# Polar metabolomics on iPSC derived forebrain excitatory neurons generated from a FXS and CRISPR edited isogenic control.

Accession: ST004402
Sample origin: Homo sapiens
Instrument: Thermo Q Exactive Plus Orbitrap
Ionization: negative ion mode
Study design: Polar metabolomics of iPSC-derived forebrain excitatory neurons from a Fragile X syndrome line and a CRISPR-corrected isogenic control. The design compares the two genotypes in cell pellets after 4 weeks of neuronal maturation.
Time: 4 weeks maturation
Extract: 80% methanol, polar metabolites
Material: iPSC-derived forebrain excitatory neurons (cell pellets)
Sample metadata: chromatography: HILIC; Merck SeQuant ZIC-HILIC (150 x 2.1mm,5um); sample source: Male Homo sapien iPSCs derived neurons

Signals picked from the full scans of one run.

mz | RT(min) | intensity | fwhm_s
79.955 | 5.56 | 9.9e4 | 7
259.068 | 5.56 | 9.3e4 | 10
182.963 | 5.59 | 7.6e4 | 189
107.060 | 5.59 | 5.7e4 | 13
234.100 | 5.59 | 4.9e4 | 4
168.077 | 5.59 | 3.2e4 | 10
151.039 | 5.59 | 3.1e4 | 7
237.057 | 5.61 | 6.0e4 | 3
237.130 | 5.61 | 5.8e4 | 3
117.020 | 5.63 | 1.5e5 | 7
217.083 | 5.63 | 6.8e4 | 19
106.029 | 5.63 | 3.7e4 | 6
237.118 | 5.63 | 3.7e4 | 5
237.054 | 5.66 | 1.1e5 | 4
227.104 | 5.66 | 9.5e4 | 4
282.111 | 5.66 | 8.3e4 | 3
249.089 | 5.66 | 7.9e4 | 4
757.254 | 5.66 | 7.0e4 | 16
119.043 | 5.66 | 6.8e4 | 6
268.095 | 5.66 | 5.7e4 | 10
260.077 | 5.66 | 5.3e4 | 27
220.084 | 5.66 | 5.3e4 | 13
252.089 | 5.66 | 5.1e4 | 4
296.127 | 5.66 | 4.9e4 | 4
225.078 | 5.66 | 4.9e4 | 5
199.098 | 5.66 | 4.3e4 | 6
201.041 | 5.66 | 4.1e4 | 9
735.271 | 5.66 | 4.0e4 | 9
271.131 | 5.66 | 3.5e4 | 5
152.082 | 5.68 | 2.4e5 | 23
134.054 | 5.68 | 5.9e4 | 19
266.089 | 5.69 | 3.9e4 | 17
197.069 | 5.70 | 1.6e5 | 19
107.037 | 5.70 | 1.5e5 | 7
185.154 | 5.70 | 6.4e4 | 6
155.065 | 5.70 | 3.3e4 | 11
117.020 | 5.73 | 2.2e5 | 6
478.189 | 5.73 | 5.6e4 | 18
293.049 | 5.73 | 5.5e4 | 23
299.092 | 5.73 | 4.9e4 | 6
393.153 | 5.73 | 4.9e4 | 14
155.045 | 5.73 | 4.9e4 | 7
258.100 | 5.73 | 4.6e4 | 17
235.076 | 5.75 | 2.4e5 | 13
130.081 | 5.75 | 1.9e5 | 7
226.073 | 5.75 | 1.7e5 | 3
251.105 | 5.75 | 1.6e5 | 3
118.003 | 5.75 | 1.5e5 | 9
227.104 | 5.75 | 1.3e5 | 7
252.100 | 5.75 | 1.2e5 | 7
218.104 | 5.75 | 1.2e5 | 11
212.057 | 5.75 | 9.9e4 | 17
149.082 | 5.75 | 9.9e4 | 21
226.110 | 5.75 | 9.3e4 | 7
119.034 | 5.75 | 9.1e4 | 11
230.068 | 5.75 | 9.1e4 | 4
222.078 | 5.75 | 8.8e4 | 16
95.060 | 5.75 | 8.1e4 | 23
197.058 | 5.75 | 7.8e4 | 19
226.084 | 5.75 | 7.6e4 | 3
131.060 | 5.75 | 7.2e4 | 11
199.098 | 5.75 | 7.2e4 | 9
79.956 | 5.75 | 6.9e4 | 11
137.071 | 5.75 | 6.2e4 | 13
186.066 | 5.75 | 6.1e4 | 10
251.070 | 5.75 | 6.0e4 | 11
151.070 | 5.75 | 5.7e4 | 7
250.085 | 5.75 | 5.6e4 | 10
257.079 | 5.75 | 5.3e4 | 13
236.094 | 5.75 | 5.3e4 | 9
214.092 | 5.75 | 5.2e4 | 9
180.041 | 5.75 | 4.9e4 | 11
216.052 | 5.75 | 4.5e4 | 17
269.080 | 5.75 | 4.2e4 | 7
267.073 | 5.75 | 4.1e4 | 9
243.087 | 5.75 | 4.0e4 | 24
281.115 | 5.75 | 3.6e4 | 7
277.071 | 5.75 | 3.2e4 | 24
436.166 | 5.76 | 1.7e5 | 14
456.154 | 5.76 | 9.4e4 | 31
237.210 | 5.78 | 1.3e5 | 5
170.071 | 5.78 | 5.3e4 | 36
103.039 | 5.78 | 4.0e4 | 10
290.116 | 5.78 | 3.5e4 | 9
221.067 | 5.78 | 3.4e4 | 9
131.083 | 5.80 | 1.0e5 | 20
237.052 | 5.80 | 9.1e4 | 5
130.929 | 5.80 | 7.2e4 | 101
193.065 | 5.80 | 4.6e4 | 6
237.059 | 5.80 | 6.3e4 | 4
255.100 | 5.82 | 1.7e5 | 7
231.100 | 5.82 | 7.2e4 | 3
264.100 | 5.82 | 6.6e4 | 6
149.071 | 5.82 | 6.4e4 | 16
234.100 | 5.82 | 6.1e4 | 3
294.111 | 5.82 | 5.9e4 | 17
282.111 | 5.82 | 5.8e4 | 6
295.998 | 5.82 | 5.8e4 | 24
254.105 | 5.82 | 5.5e4 | 6
231.088 | 5.82 | 5.2e4 | 6
